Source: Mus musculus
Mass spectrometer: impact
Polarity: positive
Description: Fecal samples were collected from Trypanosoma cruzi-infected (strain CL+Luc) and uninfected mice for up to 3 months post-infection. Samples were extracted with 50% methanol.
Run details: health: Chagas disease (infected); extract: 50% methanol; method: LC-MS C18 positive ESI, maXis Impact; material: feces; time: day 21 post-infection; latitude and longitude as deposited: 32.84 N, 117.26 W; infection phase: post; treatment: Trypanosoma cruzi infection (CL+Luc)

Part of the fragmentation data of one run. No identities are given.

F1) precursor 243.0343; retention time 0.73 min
162.0599 100.0
208.0350 33.0
134.0660 22.0
163.0657 15.6
226.0428 14.5
190.0220 12.2
144.0512 12.0
236.0276 10.7
172.0128 10.6
238.0051 10.4

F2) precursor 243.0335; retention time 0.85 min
162.0601 100.0
134.0656 23.5
208.0331 22.4
190.0224 19.2
226.0430 14.1
236.0280 11.4
163.0634 10.7
144.0501 10.2
172.0125 8.6
116.0554 8.4

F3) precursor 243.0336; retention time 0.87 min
162.0603 100.0
134.0649 25.7
208.0336 24.7
190.0235 16.3
226.0431 14.6
172.0137 11.6
116.0549 11.1
236.0280 11.0
163.0629 10.6
144.0500 9.8

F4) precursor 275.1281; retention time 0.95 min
70.0726 100.0
112.0816 61.8
197.0962 35.9
101.0292 24.1
234.9549 23.3
84.0867 22.3
175.1113 16.8
115.0927 16.0
159.0335 15.5
116.0764 11.6

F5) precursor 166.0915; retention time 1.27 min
120.0859 100.0
103.0602 65.5
84.9665 47.2
142.9907 15.1
105.0500 13.9
102.9767 13.9
117.0626 13.6
133.9843 12.0
93.0753 10.9
91.0603 10.2

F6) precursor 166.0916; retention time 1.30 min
120.0862 100.0
103.0601 72.3
84.9658 57.3
105.0513 23.3
93.0769 11.7
117.0624 11.2
142.9896 9.5
133.9847 9.4
128.0515 9.1
91.0606 8.6

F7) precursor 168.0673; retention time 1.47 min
84.9668 100.0
102.9758 14.7
120.0858 13.7
103.0610 9.1
146.0669 7.1
120.9868 5.8
124.0823 5.4

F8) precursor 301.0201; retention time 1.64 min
186.0944 100.0
221.0620 47.6
276.0809 26.5
185.0876 23.4
146.0182 19.4
223.0610 16.2
218.0759 13.4
108.0740 13.0
187.1001 11.6
107.0657 11.5

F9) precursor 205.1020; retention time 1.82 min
118.0714 100.0
146.0649 88.9
143.0771 43.1
144.0849 32.5
117.0633 21.5
170.0644 20.5
115.0594 19.8
132.0851 18.3
130.0712 15.2
174.9909 14.7

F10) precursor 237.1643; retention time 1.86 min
107.0556 100.0
234.9552 89.3
216.9457 27.1
220.1381 19.3
198.9357 11.2
72.0873 11.0
108.0558 10.3
121.0703 9.4
203.9466 9.0
168.9303 8.9

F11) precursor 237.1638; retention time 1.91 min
107.0552 100.0
234.9566 75.5
198.9353 23.0
220.1370 21.1
216.9434 16.6
203.9394 11.1
183.9200 6.9
84.0878 6.5
167.9235 5.9
121.0684 5.8

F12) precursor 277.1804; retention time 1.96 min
234.9564 100.0
100.0820 31.1
216.9449 27.7
252.9666 25.9
136.0804 15.8
118.0920 14.0
235.9548 9.7
236.9573 9.2
198.9355 8.9
116.0758 7.9

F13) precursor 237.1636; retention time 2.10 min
234.9553 100.0
216.9463 26.3
107.0544 23.5
120.0865 16.2
198.9348 15.6
183.9178 9.8
169.9366 8.1
203.9424 7.5
185.9356 6.6
186.9423 6.6

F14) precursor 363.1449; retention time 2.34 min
304.0964 100.0
278.1175 53.1
260.1062 37.5
86.0411 17.8
305.1034 14.8
261.1094 10.2
205.1010 8.2
150.0588 7.3
337.2113 7.0
151.0627 6.6

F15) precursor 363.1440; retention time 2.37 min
304.0966 100.0
260.1082 35.2
278.1172 34.0
305.0977 11.8
86.0418 10.1
176.0747 6.7
113.0753 5.9
150.0601 4.8
279.1172 4.6
111.0607 4.6

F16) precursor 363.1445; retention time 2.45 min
304.0965 100.0
260.1075 36.0
278.1165 35.4
305.1000 14.0
86.0409 12.4
150.0607 7.0
232.1122 5.4
279.1199 4.6
261.1089 3.8
176.0736 3.8

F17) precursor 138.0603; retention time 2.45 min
138.0598 100.0
78.0410 39.8
79.0487 33.0
96.0502 23.9
136.0445 5.9
80.0543 5.8
108.0521 5.5

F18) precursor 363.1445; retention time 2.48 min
304.0966 100.0
278.1176 33.6
260.1068 26.4
305.1014 13.3
86.0410 12.2
232.1113 6.7
150.0600 4.6
111.0617 4.5
176.0721 3.5
113.0778 3.5

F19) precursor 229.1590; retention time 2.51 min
116.0766 100.0
86.1027 55.3
70.0718 24.9
84.0882 8.5
69.0781 5.1
149.0668 4.7
137.0632 4.1
126.0969 3.7
117.0769 3.5
130.0718 3.4

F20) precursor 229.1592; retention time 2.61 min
116.0763 100.0
86.1030 44.4
70.0725 23.2
72.0881 16.8
149.0647 12.6
123.0494 10.7
84.0861 4.3
107.0556 4.2
117.0742 3.1
87.1055 2.9

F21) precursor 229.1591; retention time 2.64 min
116.0763 100.0
86.1030 41.1
70.0721 29.1
72.0885 13.3
149.0657 11.9
123.0501 8.9
163.0815 4.0
107.0543 3.9
121.0696 3.5
95.0571 2.4

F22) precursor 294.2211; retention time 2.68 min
136.0672 100.0
120.0864 86.1
206.1219 85.5
107.0551 62.6
164.0992 28.2
86.1033 26.5
84.0873 21.6
166.0912 18.5
121.0889 15.9
84.0507 12.8

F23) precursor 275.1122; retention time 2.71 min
234.9558 100.0
275.1132 44.8
256.1954 41.6
252.9668 25.0
220.1737 24.2
238.1835 23.6
216.9456 21.4
235.9563 21.1
169.0797 18.4
230.0604 17.4

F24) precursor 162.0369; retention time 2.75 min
116.0554 100.0
144.0499 77.6
134.0652 42.4
89.0447 40.0
107.0546 11.8
117.0609 9.5
145.0551 8.7
137.0659 7.9
133.0580 6.4
79.0606 5.6

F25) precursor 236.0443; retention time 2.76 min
162.0601 100.0
161.0529 40.3
178.0540 35.7
133.0580 26.8
176.0761 16.1
144.0500 15.4
134.0660 15.2
210.0487 12.1
220.0325 11.9
116.0544 11.1

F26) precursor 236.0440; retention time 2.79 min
162.0603 100.0
161.0518 16.9
134.0656 14.0
144.0495 13.3
210.0482 11.1
133.0574 11.0
178.0553 10.6
220.0325 10.3
116.0551 10.0
163.0648 8.2

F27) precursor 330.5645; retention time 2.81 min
162.0603 100.0
282.0324 34.8
264.0227 18.8
238.0428 12.5
256.0536 12.2
220.0325 9.5
163.0633 8.8
246.0117 7.7
202.0225 7.4
210.0489 7.1

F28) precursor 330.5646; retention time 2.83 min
162.0602 100.0
282.0327 35.7
264.0223 19.2
238.0431 13.7
256.0534 12.0
163.0636 9.6
220.0323 9.6
202.0218 8.9
210.0489 8.6
246.0121 8.3

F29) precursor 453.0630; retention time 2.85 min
282.0317 100.0
264.0225 53.4
162.0603 50.1
246.0131 22.2
238.0434 20.2
300.0431 16.3
208.0646 14.6
283.0345 12.2
256.0548 11.6
190.0544 9.1

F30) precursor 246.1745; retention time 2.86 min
162.0601 100.0
238.0423 19.6
220.0327 16.6
210.0487 16.1
144.0495 13.1
228.0580 12.2
202.0220 12.1
192.0384 12.0
85.0353 11.3
134.0657 10.6

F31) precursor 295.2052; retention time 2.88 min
206.1224 100.0
107.0546 74.3
278.1794 57.2
252.0480 20.1
162.0600 15.5
102.0975 12.1
207.1257 10.5
226.0488 9.5
149.0655 9.5
208.0616 8.9

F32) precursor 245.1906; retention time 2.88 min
162.0601 100.0
238.0420 21.8
86.1036 20.0
220.0322 19.4
210.0483 17.1
202.0216 15.7
144.0498 14.1
85.0352 13.5
228.0590 13.2
192.0388 10.7

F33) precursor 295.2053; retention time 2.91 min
206.1226 100.0
107.0548 85.0
278.1789 56.4
207.1264 12.5
252.0495 12.2
102.0969 11.9
149.0647 10.4
162.0592 10.0
84.0876 9.2
279.1818 9.1

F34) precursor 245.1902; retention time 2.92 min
162.0601 100.0
86.1029 26.4
210.0484 23.8
85.0345 23.7
238.0424 22.8
144.0507 18.8
220.0330 18.2
236.0291 16.3
134.0655 13.0
228.0573 12.4

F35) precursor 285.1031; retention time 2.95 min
214.1019 100.0
285.1035 56.0
159.0969 35.0
171.0951 32.3
282.0326 24.6
186.1068 23.1
185.0994 20.6
260.1087 16.6
156.0751 15.9
110.0778 15.5

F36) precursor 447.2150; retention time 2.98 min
177.0591 100.0
145.0338 23.1
175.0442 11.5
178.0631 10.9
162.0588 7.9
86.1038 7.0
251.1414 6.8
110.0781 6.4
447.2139 6.2
136.0809 5.7

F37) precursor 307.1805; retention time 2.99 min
70.0720 100.0
170.1009 94.2
112.0926 85.0
203.0396 48.8
221.0498 45.7
264.2107 32.7
130.0696 32.2
137.0639 26.8
146.0673 26.7
107.0547 25.4

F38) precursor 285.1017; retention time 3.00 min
214.1021 100.0
285.1006 53.3
159.0972 38.7
186.1084 31.2
171.0954 30.9
260.1052 17.0
156.0757 16.3
242.0939 15.7
185.1000 13.5
130.0719 12.3

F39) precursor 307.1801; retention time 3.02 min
70.0721 100.0
112.0927 81.4
170.1016 56.2
137.0657 38.0
203.0396 32.5
221.0490 31.6
128.0760 25.4
307.1785 19.3
150.0605 12.5
130.0721 11.7

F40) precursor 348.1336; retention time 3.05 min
330.1235 100.0
348.1332 88.4
132.0493 54.1
244.1124 38.1
248.1434 23.0
129.1081 10.7
105.0638 10.4
331.1258 9.5
249.1275 7.9
176.0766 7.8

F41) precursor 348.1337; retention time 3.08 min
330.1236 100.0
132.0493 65.3
348.1349 64.8
248.1427 52.3
244.1120 46.8
329.1191 34.4
188.0987 33.1
129.1087 27.2
330.0274 26.9
331.1261 26.7

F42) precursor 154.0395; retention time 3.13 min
128.0548 100.0
146.0653 77.8
129.0571 13.6
132.0512 9.7
145.0545 8.6
130.0709 8.2
117.0646 7.7
147.0635 5.8
105.0506 5.0
104.0549 4.7

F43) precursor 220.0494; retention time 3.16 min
146.0656 100.0
128.0553 32.2
202.0220 21.6
132.0502 12.9
117.0645 11.4
162.0594 11.2
204.0368 9.3
118.0706 9.0
145.0576 8.8
184.0116 8.6

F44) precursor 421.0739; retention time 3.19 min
266.0367 100.0
248.0271 49.9
276.1993 27.8
339.2309 25.0
230.0166 20.3
418.1339 18.3
146.0653 17.9
321.2222 17.6
267.0421 15.2
220.0324 15.1

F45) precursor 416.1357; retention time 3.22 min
416.1353 100.0
163.0436 36.9
149.0652 16.4
414.2293 6.7
368.2191 6.1
146.0656 4.5
136.0815 4.3
137.0644 4.1
116.0776 4.1
414.1121 3.8

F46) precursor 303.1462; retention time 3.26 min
159.0966 100.0
231.1243 68.3
303.1442 61.3
132.0866 37.4
130.0702 20.3
170.0652 16.1
160.0996 14.3
144.0875 13.0
186.1071 9.3
84.0878 9.1

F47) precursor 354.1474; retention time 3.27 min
150.0603 100.0
152.0763 96.9
130.0703 77.0
163.0919 59.2
225.0899 44.0
249.1056 40.9
275.1216 37.3
281.1320 36.2
279.1170 29.3
134.0656 28.4

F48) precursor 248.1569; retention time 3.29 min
225.0958 100.0
155.1230 62.3
112.1176 24.1
210.0720 14.9
226.0979 14.4
91.0605 14.3
107.0560 13.2
84.0868 12.0
113.0765 10.7
120.0619 10.6

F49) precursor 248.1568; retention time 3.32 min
225.0956 100.0
155.1231 61.3
112.1181 26.9
210.0724 17.9
107.0548 13.8
91.0612 13.7
84.0874 13.6
131.0561 13.2
226.0988 12.5
120.0628 12.3

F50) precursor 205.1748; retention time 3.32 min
205.1746 100.0
149.1128 11.2
150.1196 6.1
163.1293 4.4
174.9911 1.6
136.0660 1.3
164.1347 1.3
190.1523 1.1
149.0644 1.0
146.0655 1.0

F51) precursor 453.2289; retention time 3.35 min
328.2158 100.0
453.2287 95.4
126.0283 60.5
203.1325 38.3
85.0349 28.8
274.1154 27.1
139.1172 23.7
185.1222 22.0
451.2189 20.7
292.1270 17.4

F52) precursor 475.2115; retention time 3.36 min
148.0099 100.0
475.2088 44.1
351.0901 33.3
416.1372 28.3
323.0937 24.8
291.1257 21.0
206.1222 18.2
259.1035 16.5
341.1046 13.6
314.1075 12.8

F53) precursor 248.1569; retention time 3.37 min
225.0957 100.0
155.1231 58.1
112.1177 23.2
84.0876 16.8
210.0715 15.7
107.0548 13.6
226.0985 13.4
113.0769 13.0
91.0607 12.2
131.0554 12.0

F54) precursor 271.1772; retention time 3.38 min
107.0551 100.0
150.0727 53.2
155.1232 49.1
112.1176 35.8
191.0753 33.7
163.0804 22.2
165.0950 21.9
84.0878 16.8
135.0498 14.1
134.0779 10.2

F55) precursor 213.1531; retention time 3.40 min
135.1222 100.0
93.0756 25.5
107.0915 20.0
79.0612 15.0
133.1073 11.1
91.0606 9.7
105.0509 8.1
83.0564 6.8
136.1252 5.6
149.1378 4.7

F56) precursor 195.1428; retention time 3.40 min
135.1221 100.0
93.0759 29.9
107.0913 19.1
133.1075 14.8
105.0516 13.6
79.0615 12.6
91.0610 11.2
105.0766 9.9
135.0510 9.8
83.0572 6.7

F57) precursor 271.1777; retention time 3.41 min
107.0551 100.0
150.0730 52.8
155.1229 49.9
191.0753 37.8
112.1175 36.6
165.0957 21.5
163.0816 18.2
84.0876 15.2
135.0495 14.1
206.1220 13.9

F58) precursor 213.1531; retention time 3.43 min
135.1219 100.0
93.0761 27.0
133.1065 18.2
79.0612 17.6
107.0909 13.7
91.0599 11.4
105.0759 7.9
105.0513 7.5
95.0557 7.0
83.0552 6.3

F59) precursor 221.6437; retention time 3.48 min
107.0551 100.0
162.0603 51.5
206.1224 18.9
144.0497 9.0
134.0656 8.0
108.0584 5.5
163.0631 5.3
116.0555 5.1
121.0704 4.6
105.0506 4.6

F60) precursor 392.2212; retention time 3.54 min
199.1492 100.0
98.1025 70.2
319.1749 60.7
171.1545 37.3
120.0865 18.6
155.1245 16.7
86.1032 16.5
200.1516 8.6
320.1794 7.9
88.0829 7.9
